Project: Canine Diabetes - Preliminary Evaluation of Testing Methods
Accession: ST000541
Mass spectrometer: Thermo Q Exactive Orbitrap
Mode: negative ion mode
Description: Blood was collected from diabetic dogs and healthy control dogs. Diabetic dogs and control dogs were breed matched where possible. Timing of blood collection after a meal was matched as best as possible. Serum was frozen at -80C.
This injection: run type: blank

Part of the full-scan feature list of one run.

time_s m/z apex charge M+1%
1001 315.0753 4.6e4 - -
1001 314.0787 8.4e4 - -
1001 91.0217 3.2e4 - -
1001 166.0403 2.2e4 - -
1002 211.0463 2.1e4 - -
1002 858.6126 3.0e4 - -
1002 816.5786 2.8e4 - -
1002 926.5213 1.4e5 - -
1002 903.5239 6.7e4 - -
1002 156.0566 3.5e4 - -
1003 116.9620 1.3e5 - -
1003 112.9986 7.1e4 - -
1003 241.0565 2.4e4 - -
1003 180.8995 2.3e4 - -
1003 135.0677 6.6e4 - -
1003 151.0624 2.9e4 - -
1003 193.0729 2.9e4 - -
1003 164.0579 2.8e4 - -
1003 288.8368 2.6e4 - -
1003 99.0198 2.5e4 - -
1004 135.0201 3.1e4 - -
1004 143.0460 2.3e4 - -
1004 842.5445 2.4e4 - -
1004 220.8489 1.1e5 - -
1004 928.5277 4.4e4 - -
1004 137.0354 2.6e4 - -
1004 847.5685 2.5e4 - -
1004 141.0669 4.1e4 - -
1004 145.0870 2.1e4 - -
1004 833.6067 6.3e4 - -
1004 101.9411 2.4e4 - -
1004 872.5654 2.3e4 - -
1004 921.5663 2.1e4 - -
1005 316.7790 2.8e4 - -
1005 150.9977 2.8e4 - -
1005 794.5371 2.5e4 - -
1005 154.0622 2.5e4 - -
1005 167.0573 2.3e4 - -
1005 196.0724 2.2e4 - -
1005 121.0599 2.1e4 - -
1005 139.0512 2.1e4 - -
1005 900.5059 6.0e4 - -
1005 130.9363 2.4e4 - -
1006 318.7788 3.9e4 - -
1006 858.6122 2.7e4 - -
1006 162.8422 2.4e4 - -
1006 846.5633 4.3e4 - -
1006 232.9321 2.6e4 - -
1006 119.9330 4.9e4 - -
1007 152.0464 3.2e4 - -
1007 179.0573 2.7e4 - -
1007 162.0673 3.6e4 - -
1007 198.0785 2.9e4 - -
1007 225.0893 2.4e4 - -
1007 131.0712 2.2e4 - -
1007 877.5046 2.1e4 - -
1007 161.9136 2.3e4 - -
1007 105.9601 2.1e4 - -
1008 264.8589 3.4e4 - -
1008 330.8989 2.7e4 - -
1008 325.1839 2.3e4 - -
1008 844.5611 7.4e4 - -
1008 885.5476 2.0e4 - -
1008 222.8468 2.1e4 - -
1008 396.8908 2.4e4 - -
1008 241.0570 2.2e4 - -
1008 429.3040 2.1e4 - -
1009 212.9107 7.6e4 - -
1009 210.8210 4.0e4 - -
1009 816.5794 2.6e4 - -
1009 162.9309 1.4e5 - -
1009 150.9163 5.5e4 - -
1009 904.5286 3.4e4 - -
1009 354.8285 2.7e4 - -
1009 213.0151 8.0e4 - -
1010 252.9032 6.7e4 - -
1010 90.9814 3.3e4 - -
1010 101.0241 2.7e4 - -
1010 102.9329 1.4e5 - -
1010 119.9241 2.8e4 - -
1010 138.9706 2.6e4 - -
1010 898.5791 6.1e4 - -
1010 153.8684 5.8e4 - -
1010 108.9356 2.0e4 - -
1011 150.9343 3.7e4 - -
1011 142.9241 2.8e4 - -
1011 142.9819 2.3e4 - -
1011 138.8601 6.4e4 - -
1011 332.8463 3.6e4 - -
1011 316.7789 2.6e4 - -
1011 221.8491 2.1e4 - -
1011 155.8656 4.0e4 - -
1011 157.8717 2.1e4 - -
1012 121.9047 3.0e4 - -
1012 75.0081 2.4e4 - -
1012 168.0310 2.0e4 - -
1012 805.5781 1.2e5 - -
1012 262.9112 5.9e4 - -
1012 266.8548 2.2e4 - -
1012 186.9141 2.2e4 - -
